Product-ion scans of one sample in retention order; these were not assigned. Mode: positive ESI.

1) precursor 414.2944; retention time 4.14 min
strong (>30%): 105.0442 414.2957
medium (5-30%): 218.1771 262.1653 300.1859 301.1857 333.1663 351.1769
weak (<5%): 86.0311 106.0426 118.0598 139.0521 167.0445 184.0938 197.0900 198.1069 204.1586 225.0580 236.1054 276.1830 282.1719 334.1622 339.1796 352.1790 360.1420 412.1775 412.3026

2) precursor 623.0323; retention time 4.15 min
strong (>30%): 540.0043 623.0318
medium (5-30%): 331.9435 351.9519 393.9641 413.9705 415.9667 455.9818 457.9794 475.9909 477.9850 541.0072 558.0157
weak (<5%): 353.9457

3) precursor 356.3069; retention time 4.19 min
strong (>30%): 228.1800
medium (5-30%): 154.1010 172.1135 210.1684 229.1834
weak (<5%): 140.0854 354.2215

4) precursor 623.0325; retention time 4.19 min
strong (>30%): 477.9853 540.0049 623.0318
medium (5-30%): 331.9438 351.9513 393.9635 413.9690 415.9662 455.9840 475.9904 541.0084 558.0154
weak (<5%): 125.9673 353.9468 457.9821 478.9823

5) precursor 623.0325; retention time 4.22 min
strong (>30%): 540.0042 623.0322
medium (5-30%): 331.9449 351.9524 393.9630 413.9727 415.9649 455.9824 457.9805 475.9898 477.9852 541.0059 558.0153
weak (<5%): 269.9249 289.9315

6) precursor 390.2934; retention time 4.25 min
strong (>30%): 262.1664
medium (5-30%): 105.0433 244.1538 263.1703
weak (<5%): 106.0464 175.1266 388.3014

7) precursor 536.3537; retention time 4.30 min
strong (>30%): 449.2822
medium (5-30%): 353.2614 433.2872 434.2892 450.2861 451.2878 459.2661 477.2790 536.3532
weak (<5%): 261.2094 279.2195 335.2482 460.2719

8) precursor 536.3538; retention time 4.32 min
strong (>30%): 449.2824
medium (5-30%): 433.2869 434.2911 450.2859 451.2884 459.2679 477.2774 536.3535
weak (<5%): 353.2600 435.2897 460.2714 478.2813

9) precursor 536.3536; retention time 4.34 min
strong (>30%): 449.2823
medium (5-30%): 433.2868 434.2910 450.2863 459.2665 477.2769 536.3536
weak (<5%): 184.0540 447.2645 451.2894 460.2719

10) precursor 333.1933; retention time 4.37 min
strong (>30%): 333.1942
medium (5-30%): 93.0409 95.0564 137.0735
weak (<5%): 91.0304 105.0420 121.0768 124.9929 165.1070 175.0660 181.0295 225.0593 243.0759 331.1522

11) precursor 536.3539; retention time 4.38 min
strong (>30%): 449.2827
medium (5-30%): 433.2866 434.2913 447.2670 450.2863 459.2667 536.3535
weak (<5%): 431.2691 451.2866 460.2693 477.2788

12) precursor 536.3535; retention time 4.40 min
strong (>30%): 447.2675 449.2824
medium (5-30%): 184.0519 431.2707 432.2718 433.1665 433.2910 448.2714 450.2867 451.3027 459.2638 475.2612 476.2635 477.2783 534.3409 536.3539
weak (<5%): 174.1309 185.0803 235.0157 258.0930 337.2654 345.1953 355.2794 391.1561 447.3330 451.1746 452.2938 453.1787 460.2776

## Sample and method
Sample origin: Xerocomus spadiceus
Mass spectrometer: impact HD
Extract: methanol
Material: mushroom fruiting body tissue
Setting: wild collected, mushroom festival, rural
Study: Mount Pisgah Mushrooms 2019 Samples
Accession: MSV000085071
